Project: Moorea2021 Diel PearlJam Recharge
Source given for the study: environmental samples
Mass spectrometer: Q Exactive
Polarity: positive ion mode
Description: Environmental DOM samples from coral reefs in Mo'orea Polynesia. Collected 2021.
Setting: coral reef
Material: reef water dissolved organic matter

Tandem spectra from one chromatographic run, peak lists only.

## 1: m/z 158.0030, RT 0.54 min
78.9973|185
97.0077|479
98.0965|11
106.9920|892
125.0026|999
130.0082|13
148.0184|11
158.0030|35

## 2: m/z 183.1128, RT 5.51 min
98.9842|999
113.9637|12
127.0155|395
155.0468|135

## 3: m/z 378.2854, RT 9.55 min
95.0856|699
97.0648|789
109.0649|746
109.1012|990
123.0804|887
125.0960|690
126.0913|908
172.1332|743
315.1958|788
361.2008|999

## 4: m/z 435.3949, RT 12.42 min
81.0697|12
98.0965|491
114.0914|315
126.0914|999
